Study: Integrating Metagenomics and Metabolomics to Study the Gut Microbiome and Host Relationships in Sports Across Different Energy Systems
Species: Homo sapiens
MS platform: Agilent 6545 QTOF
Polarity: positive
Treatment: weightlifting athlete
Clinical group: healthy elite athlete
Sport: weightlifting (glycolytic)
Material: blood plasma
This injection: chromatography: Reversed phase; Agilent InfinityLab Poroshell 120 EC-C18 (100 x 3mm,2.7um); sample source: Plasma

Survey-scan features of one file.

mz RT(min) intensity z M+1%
1044.139 11.68 4.0e3 - -
166.063 11.68 3.5e3 - -
1043.136 11.68 3.3e3 - -
312.029 11.68 1.9e3 - -
1031.127 11.68 1.8e3 - -
1046.137 11.68 1.5e3 - -
550.290 11.68 1.3e3 - -
596.264 11.70 8.2e3 - -
283.264 11.70 5.9e3 1 21
1063.670 11.70 4.7e3 1 64
1074.595 11.70 4.7e3 1 76
598.266 11.70 4.5e3 1 47
1036.642 11.70 4.1e3 - -
613.419 11.70 4.0e3 - -
1027.663 11.70 3.4e3 2 108
591.263 11.70 3.1e3 1 44
765.986 11.70 2.8e3 2 104
1094.600 11.70 2.7e3 1 55
566.308 11.70 2.0e3 - -
1042.591 11.70 1.9e3 - -
780.994 11.70 1.9e3 2 70
796.975 11.70 1.9e3 2 78
1066.655 11.70 1.6e3 - -
475.223 11.70 1.4e3 - -
1079.638 11.70 1.3e3 - -
1054.622 11.70 1.3e3 - -
538.309 11.71 9.3e3 - -
1080.563 11.71 8.6e3 1 72
459.249 11.71 8.6e3 1 21
450.358 11.71 5.8e3 - -
568.337 11.71 4.7e3 1 33
540.306 11.71 2.8e3 - -
781.453 11.71 1.9e3 - -
533.787 11.71 1.7e3 - -
1039.667 11.71 1.3e3 - -
404.338 11.73 9.4e3 1 22
480.310 11.73 7.4e3 - -
339.290 11.73 5.4e3 1 28
585.229 11.73 3.8e3 1 61
618.247 11.73 3.4e3 1 45
663.245 11.73 3.3e3 1 45
601.246 11.73 3.2e3 1 39
616.287 11.73 3.1e3 1 36
579.263 11.73 2.7e3 - -
653.217 11.73 2.3e3 - -
786.654 11.73 2.1e3 - -
608.292 11.73 1.5e3 - -
584.310 11.73 1.2e3 - -
567.307 11.73 1.2e3 - -
634.292 11.75 4.8e3 - -
606.296 11.75 3.0e3 - -
643.188 11.75 2.1e3 - -
684.271 11.75 1.4e3 - -
341.270 11.76 3.5e3 - -
704.516 11.78 2.1e3 - -
748.543 11.78 1.7e3 - -
424.342 11.78 1.5e3 - -
560.312 11.79 9.0e3 1 28
528.309 11.79 7.1e3 1 28
124.999 11.79 5.9e3 - -
621.275 11.79 4.8e3 1 48
564.324 11.79 3.5e3 - -
611.244 11.79 3.2e3 1 37
644.262 11.79 3.1e3 1 52
504.345 11.79 2.9e3 - -
820.524 11.79 2.4e3 - -
660.490 11.79 2.3e3 1 40
689.263 11.79 2.1e3 - -
660.307 11.79 2.0e3 - -
566.319 11.79 1.7e3 - -
867.357 11.79 1.5e3 - -
534.353 11.79 1.3e3 - -
184.087 11.81 4.6e3 - -
184.099 11.81 4.1e3 - -
224.128 11.81 4.0e3 1 15
616.462 11.81 3.0e3 1 45
184.111 11.81 2.4e3 - -
624.281 11.81 1.4e3 - -
240.269 11.83 4.5e3 1 19
286.312 11.83 2.0e3 - -
221.118 11.83 1.4e3 - -
316.285 11.84 4.4e3 - -
572.437 11.84 3.3e3 1 48
333.369 11.84 2.3e3 - -
339.270 11.84 1.4e3 - -
106.086 11.84 1.3e3 - -
281.248 11.84 1.2e3 - -
161.096 11.86 6.5e3 - -
581.308 11.86 4.4e3 1 35
528.411 11.86 3.1e3 1 43
592.339 11.86 1.9e3 - -
333.147 11.88 5.6e3 - -
484.385 11.88 3.4e3 1 24
77.039 11.88 2.6e3 - -
440.359 11.88 2.4e3 1 31
311.165 11.88 1.9e3 - -
379.306 11.88 1.7e3 - -
85.942 11.88 1.5e3 - -
117.935 11.88 1.5e3 - -
505.355 11.88 1.3e3 - -
346.009 11.88 1.3e3 - -
285.366 11.89 2.9e3 - -
335.280 11.89 1.6e3 - -
149.023 11.91 5.1e3 - -
644.458 11.91 1.5e3 - -
396.333 11.91 1.4e3 - -
132.101 11.91 1.3e3 - -
93.956 11.93 1.4e3 - -
121.072 11.93 1.4e3 - -
121.101 11.93 1.4e3 - -
688.485 11.93 1.3e3 1 44
465.357 11.93 1.3e3 - -
540.367 11.94 7.7e3 1 35
219.175 11.94 3.1e3 - -
447.348 11.94 2.5e3 - -
283.263 11.94 2.4e3 - -
440.314 11.94 2.0e3 - -
448.352 11.94 1.4e3 - -
122.054 11.96 1.3e3 - -
339.290 11.98 8.8e3 1 22
502.291 11.98 4.6e3 - -
308.295 11.98 1.8e3 - -
547.159 11.98 1.8e3 - -
207.174 11.98 1.6e3 - -
812.672 11.98 1.5e3 - -
309.279 11.99 1.6e3 - -
149.060 11.99 1.3e3 - -
118.097 11.99 1.3e3 - -
660.307 12.01 2.8e3 1 42
632.313 12.01 2.3e3 - -
730.594 12.01 1.2e3 - -
605.279 12.03 2.2e3 - -
572.371 12.04 5.7e3 1 40
437.327 12.04 4.0e3 - -
1017.689 12.04 3.2e3 - -
1056.620 12.04 2.5e3 - -
581.278 12.04 2.1e3 1 61
775.012 12.04 2.1e3 - -
591.335 12.04 1.9e3 - -
1028.672 12.04 1.8e3 - -
959.645 12.04 1.7e3 - -
592.323 12.04 1.6e3 - -
505.387 12.04 1.6e3 - -
455.337 12.04 1.6e3 - -
621.275 12.06 9.6e3 1 48
1070.665 12.06 9.2e3 2 66
795.010 12.06 8.3e3 2 82
564.325 12.06 7.0e3 1 41
1087.669 12.06 6.9e3 1 54
548.814 12.06 6.6e3 2 90
550.316 12.06 5.7e3 2 56
541.330 12.06 4.5e3 2 57
811.490 12.06 4.5e3 2 80
125.000 12.06 4.2e3 - -
867.358 12.06 3.9e3 1 58
644.263 12.06 3.9e3 1 52
809.488 12.06 3.9e3 - -
576.275 12.06 3.8e3 1 48
606.308 12.06 3.5e3 1 45
617.279 12.06 3.5e3 1 51
533.341 12.06 3.2e3 - -
534.336 12.06 3.1e3 - -
794.516 12.06 3.1e3 - -
624.282 12.06 3.0e3 - -
590.331 12.06 2.9e3 - -
805.009 12.06 2.8e3 2 85
639.435 12.06 2.7e3 1 43
258.110 12.06 2.6e3 - -
579.277 12.06 2.5e3 - -
820.476 12.06 2.3e3 2 126
580.273 12.06 2.1e3 - -
802.004 12.06 2.1e3 - -
559.801 12.06 2.0e3 - -
593.279 12.06 1.8e3 - -
1050.165 12.06 1.4e3 - -
485.265 12.08 5.7e3 1 29
610.371 12.08 5.6e3 - -
596.372 12.08 2.5e3 - -
831.335 12.08 1.8e3 - -
614.251 12.08 1.7e3 - -
642.302 12.08 1.6e3 - -
561.361 12.08 1.6e3 - -
501.237 12.08 1.4e3 - -
889.338 12.08 1.3e3 - -
611.245 12.09 3.5e3 1 57
689.261 12.09 2.5e3 1 41
627.261 12.09 2.3e3 - -
785.650 12.09 2.1e3 - -
240.100 12.09 2.0e3 - -
604.270 12.09 1.9e3 - -
746.604 12.09 1.3e3 - -
822.535 12.09 1.3e3 - -
417.337 12.11 3.3e3 - -
277.180 12.11 2.8e3 - -
679.232 12.11 2.0e3 - -
600.432 12.11 1.5e3 - -
262.144 12.11 1.3e3 - -
399.179 12.12 1.7e3 - -
476.374 12.14 2.4e3 - -
222.113 12.14 2.0e3 - -
